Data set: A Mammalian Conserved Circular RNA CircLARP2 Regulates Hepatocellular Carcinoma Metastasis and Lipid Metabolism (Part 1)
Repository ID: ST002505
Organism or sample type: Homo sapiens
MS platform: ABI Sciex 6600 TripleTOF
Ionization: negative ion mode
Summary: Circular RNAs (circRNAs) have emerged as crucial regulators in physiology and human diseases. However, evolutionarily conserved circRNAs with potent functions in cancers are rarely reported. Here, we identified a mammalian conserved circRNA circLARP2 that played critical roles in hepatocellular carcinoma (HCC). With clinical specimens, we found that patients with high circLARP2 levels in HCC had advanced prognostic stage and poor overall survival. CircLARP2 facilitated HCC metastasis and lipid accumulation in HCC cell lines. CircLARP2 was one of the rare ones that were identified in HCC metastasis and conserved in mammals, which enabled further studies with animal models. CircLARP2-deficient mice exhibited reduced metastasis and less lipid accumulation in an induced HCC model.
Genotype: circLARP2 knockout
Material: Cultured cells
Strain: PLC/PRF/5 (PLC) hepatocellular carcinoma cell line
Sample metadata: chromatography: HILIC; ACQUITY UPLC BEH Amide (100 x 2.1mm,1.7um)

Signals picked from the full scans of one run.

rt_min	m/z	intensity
8.37	645.452	2.2e5
8.37	890.451	2.2e5
8.37	708.506	1.3e5
8.37	638.478	1.2e5
8.37	221.155	9.9e4
8.38	806.537	3.7e5
8.38	1287.748	3.0e5
8.38	1086.683	1.5e5
8.38	1490.031	1.5e5
8.38	889.515	1.4e5
8.38	960.522	1.3e5
8.38	888.512	1.2e5
8.38	1554.077	1.1e5
8.38	977.540	1.1e5
8.40	821.534	4.5e5
8.40	1504.063	3.8e5
8.40	904.490	3.6e5
8.40	1572.055	2.1e5
8.40	822.454	1.8e5
8.40	1462.015	1.2e5
8.40	839.509	1.2e5
8.42	719.490	1.1e6
8.42	910.507	1.0e6
8.42	972.477	3.1e5
8.42	248.961	2.1e5
8.42	880.603	1.4e5
8.42	804.482	1.4e5
8.42	848.470	1.3e5
8.42	378.919	1.3e5
8.42	804.580	1.2e5
8.43	764.499	3.6e5
8.43	978.494	2.8e5
8.43	780.483	2.6e5
8.43	830.496	2.2e5
8.43	1046.481	1.7e5
8.43	1040.465	1.6e5
8.43	316.948	1.6e5
8.43	826.490	1.4e5
8.43	918.551	1.4e5
8.45	852.568	7.5e5
8.45	728.452	1.7e5
8.45	920.555	1.1e5
8.47	913.510	1.7e5
8.47	664.422	1.3e5
8.47	753.551	1.1e5
8.47	377.274	1.0e5
8.49	1463.088	6.5e5
8.49	1531.076	3.6e5
8.49	786.532	2.9e5
8.49	1599.065	1.7e5
8.49	1387.801	1.3e5
8.49	780.543	1.1e5
8.49	694.432	1.1e5
8.51	863.511	6.3e5
8.51	895.537	5.7e5
8.51	723.525	5.3e5
8.51	867.543	2.2e5
8.51	1548.085	1.9e5
8.51	734.183	1.2e5
8.51	1421.039	1.2e5
8.51	769.505	1.1e5
8.52	869.530	1.2e6
8.52	1422.108	9.7e5
8.52	710.480	6.8e5
8.52	1490.101	6.6e5
8.52	931.500	4.4e5
8.52	778.563	1.9e5
8.52	999.488	1.6e5
8.52	904.536	1.6e5
8.52	750.546	1.5e5
8.52	705.558	1.4e5
8.52	1448.061	1.3e5
8.54	790.505	7.6e5
8.54	797.537	5.4e5
8.54	1489.103	4.0e5
8.54	937.518	3.8e5
8.54	878.583	2.5e5
8.54	1557.089	2.3e5
8.54	674.480	1.6e5
8.54	781.486	1.5e5
8.54	1523.079	1.4e5
8.54	1005.506	1.2e5
8.54	1437.068	1.2e5
8.56	868.536	9.6e5
8.56	765.579	7.7e5
8.56	696.544	5.1e5
8.56	706.506	4.0e5
8.56	813.492	1.4e5
8.56	1530.079	1.4e5
8.56	671.468	1.3e5
8.56	793.512	9.8e4
8.58	740.527	1.1e6
8.58	846.598	4.4e5
8.58	750.520	3.9e5
8.58	1079.690	3.0e5
8.58	900.580	2.0e5
8.58	1425.068	1.7e5
8.58	833.558	1.4e5
8.59	676.495	1.2e6
8.59	804.506	9.0e5
8.59	1125.694	3.7e5
8.59	872.492	2.1e5
8.59	960.587	1.3e5
8.59	866.474	1.2e5
8.59	922.485	1.2e5
8.59	492.368	1.0e5
8.61	808.554	3.5e5
8.61	939.525	3.0e5
8.61	1513.103	1.2e5
8.61	726.487	1.1e5
8.61	1020.517	9.8e4
8.63	424.381	1.2e6
8.63	754.467	6.0e5
8.63	854.498	4.2e5
8.63	952.531	3.7e5
8.63	791.595	1.7e5
8.63	1516.057	1.5e5
8.63	1013.496	1.5e5
8.63	816.437	1.5e5
8.63	1466.035	1.4e5
8.63	1028.513	1.4e5
8.63	998.493	1.2e5
8.63	1554.078	1.2e5
8.65	1339.740	8.6e5
8.65	960.523	4.5e5
8.65	954.505	2.2e5
8.65	1261.724	2.1e5
8.65	930.551	1.6e5
8.65	1407.725	1.4e5
8.65	1580.094	1.2e5
8.66	924.631	4.4e5
8.66	814.519	1.5e5
8.66	878.626	1.4e5
8.66	1604.094	1.4e5
8.66	1022.495	1.3e5
8.66	1293.733	1.1e5
8.66	1639.084	1.1e5
8.68	927.526	9.4e5
8.68	1084.667	8.8e5
8.68	820.517	8.2e5
8.68	854.596	4.9e5
8.68	748.571	2.9e5
8.68	1038.661	2.2e5
8.68	995.514	2.2e5
8.68	872.470	1.1e5
8.70	804.482	6.4e5
8.70	746.548	2.1e5
8.70	780.579	2.0e5
8.70	989.496	1.5e5
8.70	1581.097	1.5e5
8.70	806.558	1.4e5
8.70	866.455	1.0e5
8.71	834.569	3.2e5
8.71	648.500	2.6e5
8.71	699.547	2.0e5
8.71	552.502	1.5e5
8.73	759.568	9.9e5
8.73	598.507	2.9e5
8.73	930.505	2.3e5
8.73	782.537	2.1e5
8.73	935.570	1.9e5
8.73	796.554	1.3e5
8.73	470.369	1.1e5
8.73	1542.074	1.1e5
8.75	718.484	1.2e6
8.75	918.551	6.3e5
8.75	792.518	5.1e5
8.75	664.422	2.1e5
8.75	694.433	1.9e5
8.75	1568.094	1.8e5
8.75	986.540	1.8e5
8.75	960.475	1.6e5
8.75	966.494	1.5e5
8.75	1577.069	1.4e5
8.75	1606.108	1.4e5
8.75	762.148	1.1e5
8.75	1615.083	1.0e5
8.75	1548.053	1.0e5
8.77	876.578	5.4e5
8.77	741.530	5.2e5
8.77	831.554	5.0e5
8.77	732.522	4.8e5
8.77	832.558	4.5e5
8.77	898.507	4.2e5
8.77	721.507	4.2e5
8.77	540.465	2.7e5
8.77	752.501	2.7e5
8.77	846.532	2.7e5
8.77	892.490	2.5e5
8.77	1480.063	2.5e5
8.77	1518.078	2.3e5
8.77	1492.061	1.7e5
8.77	634.412	1.2e5
8.77	980.521	1.2e5
8.77	977.542	1.2e5
8.77	762.905	9.9e4
8.79	771.521	5.9e5
8.79	936.523	3.6e5
8.79	880.611	1.3e5
8.80	939.525	5.3e5
